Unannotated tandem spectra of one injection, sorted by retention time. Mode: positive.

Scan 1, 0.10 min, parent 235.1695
57.069 39
98.975 155
117.069 226
157.010 261
218.114 308
235.173 999

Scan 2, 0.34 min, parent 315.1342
80.947 135
114.892 117
150.976 999
198.862 212
208.913 39

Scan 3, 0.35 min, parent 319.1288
80.949 91
96.922 661
112.896 172
136.939 338
138.937 432
202.975 108
203.049 81
218.945 234
220.940 441
233.033 96
236.885 999
244.791 99
244.952 144
256.095 101
260.930 564
301.127 88
302.096 226
319.130 248

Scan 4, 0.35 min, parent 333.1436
96.923 51
114.894 31
136.939 999
168.948 152
234.917 845
255.117 46
301.112 40
301.125 40

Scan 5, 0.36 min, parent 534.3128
136.932 355
270.828 999
287.964 773
300.944 263

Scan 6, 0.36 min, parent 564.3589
112.893 80
136.939 132
177.113 50
268.834 123
292.874 64
294.863 64
300.946 130
301.943 65
301.959 33
316.922 134
317.922 150
366.967 108
383.942 73
466.782 122
547.316 132
547.331 44
547.353 132
564.361 999

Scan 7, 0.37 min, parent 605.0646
112.895 538
136.942 246
260.929 771
268.830 283
276.904 999
284.972 235
292.872 561
294.875 255
300.944 420
310.845 249
424.749 291
424.938 233
440.905 854
464.954 366
506.757 239
506.791 313
506.936 270
522.902 762

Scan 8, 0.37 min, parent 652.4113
114.894 279
218.936 193
292.886 446
307.006 228
455.050 139
552.198 613
554.883 460
593.187 953
652.407 999

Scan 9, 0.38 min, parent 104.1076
58.067 175
59.076 8
60.081 213
104.104 999

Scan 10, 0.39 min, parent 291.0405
94.931 19
112.894 21
134.999 46
150.975 108
192.968 136
193.000 109
291.038 999

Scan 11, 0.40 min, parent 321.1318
80.948 13
112.899 16
114.893 16
136.942 69
138.940 317
140.930 35
140.939 105
150.977 54
222.931 66
235.042 181
236.918 68
238.883 69
238.912 206
261.087 48
276.908 98
321.134 999

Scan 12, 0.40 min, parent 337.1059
112.892 25
112.901 17
114.895 95
136.977 19
138.940 155
172.909 42
173.063 21
180.962 21
236.914 49
238.994 49
254.849 38
254.863 13
279.044 27
337.103 999

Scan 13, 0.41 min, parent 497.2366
136.940 228
144.930 20
166.956 33
168.953 33
218.938 140
234.908 13
234.920 78
235.018 19
284.975 21
295.029 29
300.949 110
316.924 193
317.030 8
332.954 23
398.929 157
398.988 34
399.017 8
497.236 999

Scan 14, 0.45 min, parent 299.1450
96.946 251
129.055 362
130.940 546
135.078 999
136.943 74
186.996 914
239.116 197

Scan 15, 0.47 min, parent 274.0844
112.894 68
113.954 69
115.054 249
129.068 220
131.084 169
141.074 230
144.059 331
159.081 654
257.061 999
274.082 404

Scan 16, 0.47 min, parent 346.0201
98.985 49
112.098 35
115.125 28
141.002 39
156.005 37
168.008 25
194.017 27
198.056 28
199.012 37
212.028 57
214.040 29
256.020 52
258.029 63
284.024 129
302.027 203
328.998 24
329.011 65
346.020 999

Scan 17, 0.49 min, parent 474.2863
59.062 33
88.079 38
88.113 248
119.092 12
219.176 58
415.216 104
474.282 999

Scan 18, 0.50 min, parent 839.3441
425.138 480
453.168 999
839.347 205

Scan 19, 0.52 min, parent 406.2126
105.073 208
106.073 82
121.063 74
122.071 54
258.026 39
268.124 93
269.130 130
283.102 31
284.021 31
302.039 177
345.952 45
346.021 522
371.171 47
389.189 999

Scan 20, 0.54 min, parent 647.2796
409.158 999
437.200 577
437.220 73
453.170 371
647.286 222

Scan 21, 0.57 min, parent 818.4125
119.086 106
135.082 32
281.139 48
387.182 242
404.208 150
415.213 999
432.239 529
818.416 260

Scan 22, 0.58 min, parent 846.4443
119.086 112
135.081 31
281.139 61
415.213 999
432.240 435
846.446 199

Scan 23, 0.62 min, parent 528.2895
113.950 65
114.070 49
114.093 33
114.100 49
119.082 330
129.054 35
135.077 171
135.090 35
199.991 43
248.020 280
281.130 128
334.056 56
394.078 252
415.217 999
454.169 130
468.123 209
468.141 231
528.293 491

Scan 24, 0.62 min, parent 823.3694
409.163 119
437.192 999
823.373 234

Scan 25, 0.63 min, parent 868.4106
453.168 999
454.173 967

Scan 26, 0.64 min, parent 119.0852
50.013 8
51.032 78
59.051 128
65.039 9
65.044 18
77.040 149
78.048 105
79.057 80
91.056 251
93.068 22
102.094 46
103.056 155
104.063 23
115.055 155
117.067 98
119.086 999

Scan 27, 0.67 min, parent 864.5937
119.084 139
415.208 999
417.206 163
417.225 89
431.199 45
432.231 226
432.251 181
433.218 91
433.252 151
434.238 114
437.204 76
448.225 46
450.336 69
453.158 162
453.181 46
454.170 46
455.174 70
478.177 71

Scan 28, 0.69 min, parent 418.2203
88.112 25
91.053 45
104.056 27
116.055 22
119.088 516
120.090 401
121.095 79
133.070 101
135.080 91
136.085 24
136.099 29
283.144 34
418.221 999

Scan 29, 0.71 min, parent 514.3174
83.088 15
100.113 134
119.086 61
135.080 15
281.142 16
320.088 7
380.113 12
415.214 141
453.157 17
454.164 55
514.319 999

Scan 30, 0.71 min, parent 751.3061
337.105 195
437.194 999
751.309 140

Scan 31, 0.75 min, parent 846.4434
119.086 97
281.139 57
415.213 999
432.240 291
846.446 143

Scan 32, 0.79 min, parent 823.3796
409.173 275
437.194 999
455.168 32
823.382 443

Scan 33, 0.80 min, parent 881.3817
416.201 32
437.202 49
453.171 217
467.184 999
821.130 40
881.388 160

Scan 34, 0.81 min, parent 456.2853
59.061 49
88.114 760
403.328 85
421.322 217
421.342 305
456.290 999

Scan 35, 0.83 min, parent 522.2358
260.993 78
337.024 119
393.087 445
437.195 59
449.152 999
466.169 41
505.211 78
505.234 39
522.243 181

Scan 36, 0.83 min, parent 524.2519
331.129 157
377.094 49
387.195 80
395.104 200
433.151 95
451.167 999
507.222 33
507.236 68
524.258 167

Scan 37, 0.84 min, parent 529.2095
334.117 37
409.183 128
457.184 26
469.157 80
473.151 749
511.208 28
529.213 999

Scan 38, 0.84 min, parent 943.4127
409.177 35
437.196 251
473.144 752
515.195 31
529.211 999
529.350 71
943.399 297
943.425 244

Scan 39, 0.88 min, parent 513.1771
185.016 58
215.035 11
229.047 61
245.044 36
319.088 151
379.107 148
453.161 339
513.180 999

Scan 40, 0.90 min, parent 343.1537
77.041 88
105.035 390
128.065 31
163.075 999
343.155 119

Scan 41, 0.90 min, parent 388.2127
133.103 27
163.073 124
175.012 148
231.072 36
315.138 218
315.165 63
328.074 43
343.152 59
371.176 46
371.199 242
388.211 999

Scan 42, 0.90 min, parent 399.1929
256.970 126
287.074 334
338.968 315
343.132 999
399.195 807

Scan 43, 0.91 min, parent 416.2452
83.050 45
119.086 459
120.090 326
133.065 57
134.070 33
135.079 64
136.089 32
175.019 32
227.048 65
282.146 37
283.118 44
287.070 111
343.132 999
399.195 907

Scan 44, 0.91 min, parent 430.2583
88.115 285
133.066 815
251.129 664
279.123 114
413.194 383
430.259 999

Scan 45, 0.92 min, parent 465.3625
59.066 453
69.040 196
349.108 735
405.167 791
429.321 489
429.352 326
447.351 748
448.179 166
448.215 999

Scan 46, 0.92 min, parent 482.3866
86.096 82
133.096 76
195.045 92
205.127 31
223.161 66
283.175 37
315.245 156
411.320 468
422.228 226
426.119 136
429.337 442
447.346 999
465.185 190
465.352 545

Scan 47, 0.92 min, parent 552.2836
175.015 32
331.129 116
377.103 48
387.181 72
387.204 85
395.102 296
433.139 64
433.156 49
451.164 999
451.198 39
496.231 226
517.388 70
552.281 574

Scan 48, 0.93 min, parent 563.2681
59.062 58
459.178 29
503.308 61
503.327 61
563.270 999

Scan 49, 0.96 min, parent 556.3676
100.114 61
119.087 37
161.141 19
197.052 14
244.229 24
261.113 33
263.132 33
439.249 53
482.192 56
483.166 62
483.186 86
497.144 11
497.218 23
521.345 12
521.426 186
539.401 12
539.438 99
556.369 999

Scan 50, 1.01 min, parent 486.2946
88.114 225
433.365 999

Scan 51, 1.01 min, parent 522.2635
105.067 43
337.027 170
393.085 605
449.150 999
505.221 475

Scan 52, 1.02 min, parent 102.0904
58.068 61
60.048 956
60.085 112
74.097 36
102.093 999

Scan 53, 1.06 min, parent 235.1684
57.069 82
158.009 156
179.107 333
218.101 46
235.167 999

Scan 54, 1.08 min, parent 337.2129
59.064 999
133.065 989
159.108 92
216.954 536

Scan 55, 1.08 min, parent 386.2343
57.073 85
74.100 171
74.106 53
88.110 33
119.089 68
159.077 78
159.085 106
173.131 58
201.129 88
215.144 472
219.132 75
219.142 72
313.116 999
369.118 85
369.177 577
369.211 98
386.233 68

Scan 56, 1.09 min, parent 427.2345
59.062 46
262.986 604
427.229 999

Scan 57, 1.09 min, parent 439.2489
214.948 93
256.883 306
338.214 234
421.342 391
439.255 999

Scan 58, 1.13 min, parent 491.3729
166.062 335
184.073 999

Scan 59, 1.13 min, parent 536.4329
105.069 123
279.117 217
279.131 101
281.057 168
326.954 73
337.037 74
340.243 62
393.083 578
399.178 240
449.151 476
465.372 58
483.379 176
501.393 165
501.407 90
503.135 60
519.133 91
519.234 999
536.440 124

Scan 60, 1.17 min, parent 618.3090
104.107 61
162.945 14
296.058 9
319.194 98
399.156 7
439.190 19
443.178 34
455.174 6
455.192 41
499.174 8
499.210 40
502.247 23
502.259 52
558.283 201
559.190 13
603.151 18
618.307 999

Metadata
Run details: run type: pooled QC; method: positive ion mode
Dataset: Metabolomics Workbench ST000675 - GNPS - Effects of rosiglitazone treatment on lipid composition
